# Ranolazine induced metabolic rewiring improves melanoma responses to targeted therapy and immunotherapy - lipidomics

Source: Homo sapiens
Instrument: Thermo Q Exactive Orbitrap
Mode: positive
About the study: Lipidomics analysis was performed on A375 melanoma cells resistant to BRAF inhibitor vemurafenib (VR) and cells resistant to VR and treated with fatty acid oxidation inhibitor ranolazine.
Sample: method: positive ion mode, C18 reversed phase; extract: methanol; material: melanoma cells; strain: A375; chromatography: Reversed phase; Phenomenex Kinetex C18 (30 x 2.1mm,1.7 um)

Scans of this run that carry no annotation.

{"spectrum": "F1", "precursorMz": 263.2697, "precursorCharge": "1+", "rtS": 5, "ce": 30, "peak_list": [[51.9969,142],[92.1044,499],[119.0193,207],[132.1387,999],[161.0658,210],[164.9306,233],[235.0744,174],[247.2287,205]]}

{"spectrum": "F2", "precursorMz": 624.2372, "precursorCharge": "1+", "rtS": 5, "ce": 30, "peak_list": [[73.9910,511],[92.1038,999],[239.0943,916],[268.7460,600],[324.8420,645],[350.1043,640]]}

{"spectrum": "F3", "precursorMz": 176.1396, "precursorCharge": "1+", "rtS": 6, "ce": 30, "peak_list": [[63.0789,314],[86.0976,352],[98.9761,532],[118.0866,999]]}

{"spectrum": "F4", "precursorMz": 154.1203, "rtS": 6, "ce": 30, "peak_list": [[58.0660,284],[59.0739,436],[72.0816,342],[125.9400,263],[126.0900,302],[136.0754,284],[154.1221,999]]}

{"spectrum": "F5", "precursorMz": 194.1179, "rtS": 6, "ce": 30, "peak_list": [[58.0661,203],[122.9894,97],[135.0444,318],[194.1179,999]]}

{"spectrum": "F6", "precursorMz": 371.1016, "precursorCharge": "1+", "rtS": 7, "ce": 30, "peak_list": [[59.0613,699],[91.0583,999],[92.1049,828],[355.1518,621]]}

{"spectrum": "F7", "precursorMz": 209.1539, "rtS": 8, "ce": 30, "peak_list": [[135.0809,109],[149.0236,999],[209.1536,66]]}

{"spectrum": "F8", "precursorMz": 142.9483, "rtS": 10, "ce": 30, "peak_list": [[60.0818,144],[97.0653,136],[102.0918,127],[102.1283,999]]}

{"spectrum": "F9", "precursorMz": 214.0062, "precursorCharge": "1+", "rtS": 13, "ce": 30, "peak_list": [[62.9825,13],[115.8436,12],[195.9962,30],[214.0064,999]]}

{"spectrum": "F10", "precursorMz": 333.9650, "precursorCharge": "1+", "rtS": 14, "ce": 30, "peak_list": [[111.8813,64],[160.0352,129],[164.9304,615],[186.9119,87],[214.0065,999],[284.3480,73],[293.0993,505]]}

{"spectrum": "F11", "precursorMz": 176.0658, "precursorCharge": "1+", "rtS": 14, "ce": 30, "peak_list": [[86.9938,65],[89.8713,20],[134.0191,232],[135.0031,62],[158.0305,39],[176.0659,999]]}

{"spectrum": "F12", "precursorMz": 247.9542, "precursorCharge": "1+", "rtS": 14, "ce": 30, "peak_list": [[80.9485,53],[82.9457,999],[104.9927,364],[105.9963,268],[164.9301,60]]}

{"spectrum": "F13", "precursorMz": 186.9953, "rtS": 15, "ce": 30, "peak_list": [[104.9929,999]]}

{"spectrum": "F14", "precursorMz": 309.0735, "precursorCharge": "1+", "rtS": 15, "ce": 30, "peak_list": [[57.0713,513],[62.9619,482],[62.9828,999],[135.0039,913],[163.9107,505],[179.0490,633],[191.0409,545],[265.9767,578],[301.7981,552]]}

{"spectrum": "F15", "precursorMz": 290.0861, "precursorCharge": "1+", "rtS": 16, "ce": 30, "peak_list": [[53.9562,151],[92.1007,389],[92.1063,316],[120.0040,221],[148.0117,163],[150.0144,999],[169.9861,302],[230.0867,208],[231.0720,174],[248.0989,227],[249.0617,185],[290.0851,588]]}

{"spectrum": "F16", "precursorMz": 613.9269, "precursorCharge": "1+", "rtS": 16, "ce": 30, "peak_list": [[72.0329,143],[73.9065,145],[80.9486,558],[85.8744,133],[92.1015,266],[104.9928,999],[120.9670,286],[186.9957,558],[202.9691,332],[241.2031,169],[268.9984,255],[326.8718,205],[379.2759,176],[537.3643,161]]}

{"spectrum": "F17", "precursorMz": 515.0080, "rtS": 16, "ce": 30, "peak_list": [[104.9929,895],[186.9956,999],[268.9159,53],[268.9986,415]]}

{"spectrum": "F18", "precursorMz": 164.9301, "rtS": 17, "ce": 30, "peak_list": [[62.9827,270],[82.9457,44],[104.9930,14],[164.9302,999]]}

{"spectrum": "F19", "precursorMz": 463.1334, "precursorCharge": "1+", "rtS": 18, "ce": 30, "peak_list": [[98.9199,58],[381.1310,999]]}

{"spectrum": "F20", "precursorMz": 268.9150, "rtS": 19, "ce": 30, "peak_list": [[104.9928,999],[186.9122,48],[186.9956,69]]}

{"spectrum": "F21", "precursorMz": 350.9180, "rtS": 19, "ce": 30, "peak_list": [[104.9928,999],[128.9537,41],[186.9121,348],[186.9955,430],[204.9228,78],[268.9151,109]]}

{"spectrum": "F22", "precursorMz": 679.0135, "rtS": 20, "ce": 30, "peak_list": [[104.9929,515],[128.9539,69],[186.9955,906],[268.9155,225],[268.9986,999],[350.9185,174]]}

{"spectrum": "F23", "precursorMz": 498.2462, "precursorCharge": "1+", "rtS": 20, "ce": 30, "peak_list": [[140.1050,64],[381.1310,999]]}

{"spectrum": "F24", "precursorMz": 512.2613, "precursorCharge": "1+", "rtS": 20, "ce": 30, "peak_list": [[154.1204,75],[244.8705,47],[381.1311,999]]}

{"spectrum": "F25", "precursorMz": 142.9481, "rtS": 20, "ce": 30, "peak_list": [[82.9457,116],[102.1282,48],[124.9378,999],[142.9483,557]]}

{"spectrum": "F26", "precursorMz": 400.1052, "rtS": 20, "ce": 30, "peak_list": [[51.9316,60],[92.1041,75],[99.0170,70],[107.9906,69],[133.0765,69],[142.1383,69],[150.9703,69],[164.9298,140],[329.9704,95],[382.1339,226],[400.1081,999]]}

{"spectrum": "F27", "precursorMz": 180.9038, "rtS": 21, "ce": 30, "peak_list": [[56.0178,15],[57.0469,17],[58.9246,15],[62.9827,167],[80.9485,31],[80.9896,18],[82.9454,26],[93.0703,21],[98.9197,24],[98.9760,89],[100.0820,22],[111.0659,19],[123.0807,58],[134.9968,26],[140.1048,152],[180.9041,999]]}

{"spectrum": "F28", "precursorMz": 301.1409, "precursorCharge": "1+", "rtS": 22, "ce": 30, "peak_list": [[56.0718,81],[92.1023,253],[136.9404,232],[180.9039,999],[216.1393,102],[249.3147,97],[301.1408,794]]}

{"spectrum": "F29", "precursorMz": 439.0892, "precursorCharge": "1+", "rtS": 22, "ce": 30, "peak_list": [[92.1030,43],[381.1307,999]]}

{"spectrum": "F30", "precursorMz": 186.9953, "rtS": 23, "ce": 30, "peak_list": [[104.9929,999]]}

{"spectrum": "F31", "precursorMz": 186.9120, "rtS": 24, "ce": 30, "peak_list": [[104.9929,999]]}

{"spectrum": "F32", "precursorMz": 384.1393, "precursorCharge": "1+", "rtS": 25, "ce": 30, "peak_list": [[61.9732,107],[87.9961,117],[92.1035,270],[127.9438,124],[317.6680,160],[384.1392,999]]}

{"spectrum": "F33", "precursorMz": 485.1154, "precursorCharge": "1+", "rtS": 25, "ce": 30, "peak_list": [[69.0518,261],[83.9591,210],[92.1053,337],[131.0076,579],[135.0110,251],[194.0345,238],[403.1125,999]]}

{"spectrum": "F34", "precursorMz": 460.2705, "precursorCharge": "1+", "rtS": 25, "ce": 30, "peak_list": [[74.1341,172],[79.6293,158],[83.8745,163],[87.2736,189],[87.6761,191],[92.1046,264],[93.6259,195],[102.1280,999],[117.7478,203],[148.5632,177],[150.4860,180]]}

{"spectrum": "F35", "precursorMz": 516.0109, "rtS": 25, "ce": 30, "peak_list": [[55.9968,76],[92.1033,157],[104.9928,989],[105.9960,203],[186.9955,999],[187.9992,363],[268.9974,229],[270.0023,267],[280.8883,79],[426.1987,95]]}

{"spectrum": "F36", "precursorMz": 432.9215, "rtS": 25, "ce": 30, "peak_list": [[104.9928,999],[186.9955,558],[268.9153,54],[268.9984,59]]}

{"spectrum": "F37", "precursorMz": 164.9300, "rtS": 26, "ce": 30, "peak_list": [[62.9827,272],[82.9457,15],[104.9927,17],[142.0351,13],[164.9302,999]]}

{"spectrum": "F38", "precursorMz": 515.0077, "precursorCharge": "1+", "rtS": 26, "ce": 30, "peak_list": [[104.9929,884],[186.9955,999],[268.9163,81],[268.9986,403]]}

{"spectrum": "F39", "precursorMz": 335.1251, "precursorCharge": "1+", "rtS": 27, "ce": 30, "peak_list": [[52.0247,370],[52.0278,366],[60.9374,444],[115.0988,482],[123.0557,999]]}

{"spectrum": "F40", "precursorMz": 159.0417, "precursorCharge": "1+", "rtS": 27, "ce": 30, "peak_list": [[98.9848,999],[116.9863,44],[118.1234,54]]}

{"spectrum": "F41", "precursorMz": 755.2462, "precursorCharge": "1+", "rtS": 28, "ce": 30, "peak_list": [[92.1019,480],[92.1073,177],[145.8315,140],[184.7742,150],[321.7493,149],[397.1065,999]]}

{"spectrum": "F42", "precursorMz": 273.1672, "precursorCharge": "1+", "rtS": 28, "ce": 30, "peak_list": [[50.0278,70],[68.9098,97],[92.1035,147],[273.1674,999]]}

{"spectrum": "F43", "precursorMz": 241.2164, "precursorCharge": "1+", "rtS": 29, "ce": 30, "peak_list": [[64.9001,179],[98.9759,999],[100.9148,229],[116.9858,422],[135.1173,241],[180.9040,226]]}

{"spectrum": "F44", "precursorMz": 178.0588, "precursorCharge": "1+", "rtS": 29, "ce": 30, "peak_list": [[90.1011,717],[101.0687,772],[160.9832,999]]}

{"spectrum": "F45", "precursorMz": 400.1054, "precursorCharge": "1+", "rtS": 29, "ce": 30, "peak_list": [[74.2102,857],[77.0128,761],[82.3889,869],[85.8828,897],[120.1371,841],[173.6490,927],[213.5577,999],[246.3871,947]]}

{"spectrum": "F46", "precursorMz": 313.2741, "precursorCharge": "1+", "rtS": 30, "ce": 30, "peak_list": [[57.0710,491],[62.9827,999],[80.9730,431],[91.0544,680],[92.1045,453],[313.2732,518]]}

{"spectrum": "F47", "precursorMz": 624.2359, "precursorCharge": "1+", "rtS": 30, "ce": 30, "peak_list": [[68.9443,503],[72.9987,466],[92.1015,999],[92.9238,526],[239.0957,804],[259.9686,618],[324.9542,590],[340.9915,562]]}

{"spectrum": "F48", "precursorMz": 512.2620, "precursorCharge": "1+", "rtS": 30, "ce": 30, "peak_list": [[119.8817,369],[125.1451,389],[381.1305,999],[425.8858,444],[465.6848,470]]}

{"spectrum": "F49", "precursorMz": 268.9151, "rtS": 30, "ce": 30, "peak_list": [[104.9928,999],[186.9120,42],[186.9955,66]]}

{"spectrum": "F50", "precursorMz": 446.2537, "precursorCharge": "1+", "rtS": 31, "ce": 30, "peak_list": [[88.1128,999],[196.3990,43],[243.9230,41],[316.4267,40]]}

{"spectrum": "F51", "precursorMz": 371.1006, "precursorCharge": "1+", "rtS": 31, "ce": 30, "peak_list": [[69.0651,451],[73.0475,520],[83.0866,475],[91.0580,845],[92.1031,719],[115.9929,475],[210.9922,486],[285.0099,999]]}

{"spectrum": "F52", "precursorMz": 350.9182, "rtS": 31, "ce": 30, "peak_list": [[104.9928,999],[186.9120,332],[186.9955,452],[204.9223,98],[268.9151,110]]}

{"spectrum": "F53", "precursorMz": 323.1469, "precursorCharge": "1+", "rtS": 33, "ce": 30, "peak_list": [[56.0771,486],[92.1034,740],[109.0290,694],[117.0784,505],[323.1442,999]]}

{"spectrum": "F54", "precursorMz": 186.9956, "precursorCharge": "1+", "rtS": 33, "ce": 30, "peak_list": [[104.9929,999],[145.0976,65]]}

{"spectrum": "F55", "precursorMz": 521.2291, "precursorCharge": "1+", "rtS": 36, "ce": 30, "peak_list": [[50.3328,111],[53.2982,118],[59.0614,999],[77.3466,118],[82.8423,126],[174.0311,149],[412.2966,160]]}

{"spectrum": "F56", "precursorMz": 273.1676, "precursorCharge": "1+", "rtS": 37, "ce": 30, "peak_list": [[52.9892,149],[92.1046,293],[99.8749,174],[174.9719,178],[203.2511,179],[235.7544,183],[273.1673,999]]}

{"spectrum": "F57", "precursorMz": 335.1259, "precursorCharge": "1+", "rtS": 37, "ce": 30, "peak_list": [[61.7369,874],[64.5847,939],[72.8484,869],[77.1361,886],[89.6880,999],[92.1027,982]]}

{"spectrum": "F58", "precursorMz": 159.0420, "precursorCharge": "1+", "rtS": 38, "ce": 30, "peak_list": [[56.9658,45],[92.1033,86],[98.9759,164],[98.9847,999],[116.9863,171],[118.1229,81]]}

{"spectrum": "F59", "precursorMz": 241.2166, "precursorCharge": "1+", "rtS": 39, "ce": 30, "peak_list": [[59.0830,96],[64.0772,98],[90.0941,100],[98.9760,999],[100.0419,108],[116.9862,398],[122.9209,107],[134.9970,115],[140.0024,234],[158.0126,127],[182.9990,105]]}

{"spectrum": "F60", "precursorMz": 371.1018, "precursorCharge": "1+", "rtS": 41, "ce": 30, "peak_list": [[59.0615,432],[73.0476,733],[91.0582,822],[92.1032,795],[285.0081,999]]}

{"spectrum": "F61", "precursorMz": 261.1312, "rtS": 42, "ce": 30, "peak_list": [[94.0487,174],[134.0529,170],[227.8703,170],[261.1313,999]]}

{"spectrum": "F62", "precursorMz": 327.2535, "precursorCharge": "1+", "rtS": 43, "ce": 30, "peak_list": [[68.9224,368],[79.9880,341],[92.1053,325],[95.0860,593],[98.9846,999],[196.9334,365],[236.0105,369],[323.1880,353]]}

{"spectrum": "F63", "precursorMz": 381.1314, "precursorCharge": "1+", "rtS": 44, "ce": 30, "peak_list": [[59.8253,236],[92.1009,222],[94.9818,230],[96.1455,258],[290.6360,247],[381.1305,999]]}
